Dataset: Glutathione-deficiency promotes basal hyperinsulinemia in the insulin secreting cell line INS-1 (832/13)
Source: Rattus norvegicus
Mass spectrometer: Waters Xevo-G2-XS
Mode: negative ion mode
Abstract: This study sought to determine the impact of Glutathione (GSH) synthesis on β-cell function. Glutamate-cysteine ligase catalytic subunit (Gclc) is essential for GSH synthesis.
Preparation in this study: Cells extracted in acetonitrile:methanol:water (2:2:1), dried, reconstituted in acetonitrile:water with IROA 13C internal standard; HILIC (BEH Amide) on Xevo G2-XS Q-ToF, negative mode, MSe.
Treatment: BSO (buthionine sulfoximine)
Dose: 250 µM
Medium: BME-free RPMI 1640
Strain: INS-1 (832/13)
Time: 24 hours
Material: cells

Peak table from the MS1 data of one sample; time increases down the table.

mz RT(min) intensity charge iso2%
371.037 5.73 2.3e4 - -
427.099 5.73 1.3e4 1 10
291.118 5.73 1.0e4 - -
433.057 5.73 9.0e3 1 12
187.999 5.74 1.1e4 - -
196.028 5.74 8.7e3 - -
308.043 5.74 5.0e4 1 4
166.250 5.74 2.6e4 - -
617.091 5.74 7.5e3 1 -
218.009 5.74 7.4e3 1 -
475.068 5.75 4.8e4 1 11
904.163 5.75 3.3e4 1 18
573.126 5.75 2.6e4 1 11
79.956 5.75 2.3e4 - -
595.356 5.75 1.9e4 - -
136.006 5.75 1.6e4 1 -
354.047 5.75 1.5e4 - -
287.372 5.75 8.7e3 - -
355.027 5.75 7.8e3 - -
598.107 5.75 6.9e3 - -
80.964 5.75 6.7e3 - -
573.131 5.76 1.5e4 - -
344.018 5.76 6.5e3 1 -
611.081 5.76 6.0e3 1 -
426.097 5.76 5.7e3 - -
341.109 5.76 4.9e4 1 -
401.127 5.76 6.6e3 - -
579.206 5.77 2.1e4 1 -
473.087 5.77 7.4e3 1 -
466.123 5.77 5.8e3 1 -
377.084 5.77 2.0e4 1 33
502.117 5.77 1.9e4 1 -
535.180 5.78 2.6e4 1 8
502.111 5.78 1.8e4 1 -
404.104 5.78 1.6e4 1 6
506.155 5.78 1.5e4 1 -
562.138 5.78 9.5e3 - -
270.225 5.78 7.2e3 - -
536.182 5.78 5.2e3 1 -
270.221 5.78 7.3e3 - -
253.087 5.79 4.0e4 1 -
209.058 5.79 1.7e4 - -
164.037 5.79 1.4e4 - -
102.055 5.79 1.0e4 - -
278.042 5.79 7.5e3 - -
290.088 5.79 4.7e4 1 -
464.089 5.79 7.3e3 - -
173.081 5.79 6.5e3 - -
201.024 5.79 5.9e3 - -
453.142 5.79 5.9e3 - -
551.274 5.79 5.8e3 - -
172.957 5.80 1.8e4 - -
355.118 5.80 1.3e4 1 -
322.069 5.80 1.2e4 1 -
154.946 5.80 1.1e4 - -
165.018 5.80 8.2e3 - -
196.993 5.80 6.6e3 1 13
280.101 5.80 6.1e3 - -
487.176 5.81 2.4e4 1 5
454.109 5.81 1.8e4 - -
421.134 5.81 7.4e3 - -
332.088 5.81 2.2e4 - -
361.116 5.81 1.9e4 1 -
356.143 5.81 5.3e3 - -
203.020 5.82 5.7e3 - -
230.037 5.82 5.9e4 1 -
167.043 5.82 1.9e4 - -
227.066 5.83 6.0e4 - -
395.115 5.83 1.3e4 - -
292.059 5.83 1.2e4 1 8
162.029 5.83 7.8e3 - -
359.124 5.84 9.2e3 - -
118.041 5.84 8.8e3 - -
481.165 5.84 7.1e4 1 3
288.087 5.84 3.6e4 - -
649.215 5.84 1.7e4 1 6
817.268 5.84 1.6e4 1 9
329.087 5.84 1.4e4 1 10
127.310 5.84 1.0e4 - -
985.325 5.84 8.6e3 1 10
125.034 5.84 7.1e3 - -
460.189 5.84 6.0e3 - -
433.133 5.84 5.7e3 1 -
145.286 5.85 7.6e4 - -
313.437 5.85 6.1e4 - -
145.859 5.85 3.5e4 - -
314.289 5.85 3.3e4 - -
101.071 5.85 1.1e4 - -
221.092 5.85 9.6e3 - -
84.044 5.85 5.3e3 - -
333.090 5.85 5.3e3 - -
288.091 5.85 3.8e4 - -
1199.066 5.87 1.2e4 2 -
217.064 5.88 2.0e4 - -
217.061 5.89 2.0e4 1 -
270.167 5.89 1.1e4 - -
446.188 5.89 7.7e3 - -
291.098 5.89 7.4e3 - -
269.162 5.89 5.9e3 - -
216.067 5.89 5.4e3 - -
104.034 5.89 6.9e4 1 1
231.057 5.89 2.1e4 - -
186.038 5.89 7.6e3 - -
74.024 5.89 5.8e3 - -
871.935 5.89 5.7e3 2 -
446.179 5.90 7.1e3 - -
907.458 5.90 5.2e3 2 -
185.056 5.91 1.8e4 - -
158.045 5.91 6.8e3 - -
131.045 5.91 1.3e4 - -
450.115 5.91 8.5e3 - -
113.034 5.91 6.1e3 - -
303.111 5.92 1.8e4 1 -
248.970 5.92 7.3e3 - -
407.141 5.92 5.3e3 1 -
160.081 5.93 5.7e3 - -
172.957 5.94 6.0e3 - -
448.153 5.95 7.6e4 1 -
286.103 5.95 2.2e4 - -
255.061 5.95 6.3e3 - -
344.109 5.95 5.3e3 1 -
367.121 5.95 1.4e4 1 -
457.155 5.95 9.5e3 - -
414.143 5.95 5.6e3 - -
331.112 5.96 1.5e4 1 -
450.154 5.97 1.1e4 1 -
348.111 5.97 6.4e3 - -
378.148 5.97 6.3e3 - -
308.098 5.97 6.4e4 1 3
403.132 5.97 4.4e4 1 -
281.106 5.97 4.1e4 - -
101.023 5.97 1.9e4 1 -
365.082 5.97 1.3e4 - -
262.091 5.97 1.2e4 - -
493.164 5.97 7.2e3 1 -
300.071 5.97 6.8e3 - -
318.099 5.97 6.1e3 1 -
118.049 5.98 7.3e4 1 2
469.155 5.98 2.4e4 1 -
232.082 5.98 1.5e4 - -
228.063 5.98 1.3e4 - -
355.115 5.98 1.3e4 - -
540.184 5.98 9.0e3 1 -
280.273 5.98 8.7e3 - -
239.087 5.98 6.2e3 - -
220.082 5.98 5.4e3 - -
518.201 5.98 5.2e3 - -
379.122 5.98 2.2e4 1 -
583.193 5.98 1.4e4 1 -
355.111 5.98 1.4e4 1 -
275.049 5.98 1.1e4 - -
188.043 5.98 1.0e4 1 -
251.039 5.98 7.4e3 - -
166.061 5.99 1.9e4 - -
107.048 5.99 1.6e4 1 -
892.214 5.99 8.1e3 1 17
445.602 5.99 4.9e4 2 -
214.071 5.99 1.4e4 - -
547.783 5.99 1.0e4 2 -
288.091 5.99 9.4e3 - -
343.115 5.99 8.4e3 - -
334.113 6.00 2.9e4 1 4
282.065 6.00 2.1e4 - -
433.193 6.00 1.6e4 - -
322.112 6.01 3.9e4 1 -
305.099 6.01 1.4e4 - -
161.045 6.01 1.1e4 - -
377.060 6.01 8.9e3 - -
167.064 6.01 5.3e3 - -
299.098 6.01 2.0e4 1 -
286.103 6.01 1.7e4 - -
293.086 6.01 7.3e3 - -
402.162 6.02 6.8e4 - -
539.166 6.02 1.1e4 - -
1194.478 6.02 5.5e3 1 20
447.179 6.02 5.3e3 - -
231.060 6.02 4.5e4 - -
383.113 6.02 2.3e4 - -
494.192 6.02 1.7e4 1 10
707.193 6.02 1.7e4 1 6
245.076 6.02 1.5e4 - -
937.375 6.02 1.2e4 1 12
410.098 6.02 8.6e3 - -
411.162 6.02 6.0e3 1 -
78.957 6.03 7.3e4 - -
242.366 6.03 6.2e4 - -
197.021 6.03 5.4e4 1 -
152.994 6.03 4.9e4 - -
442.125 6.03 4.2e4 1 4
226.048 6.03 3.6e4 - -
316.440 6.03 3.4e4 - -
830.323 6.03 2.5e4 1 8
168.042 6.03 1.6e4 1 -
398.119 6.03 1.4e4 1 -
185.021 6.03 1.2e4 - -
243.237 6.03 1.2e4 - -
956.334 6.03 1.2e4 1 -
816.309 6.03 1.0e4 1 -
964.298 6.03 9.1e3 1 11
499.182 6.03 8.6e3 - -
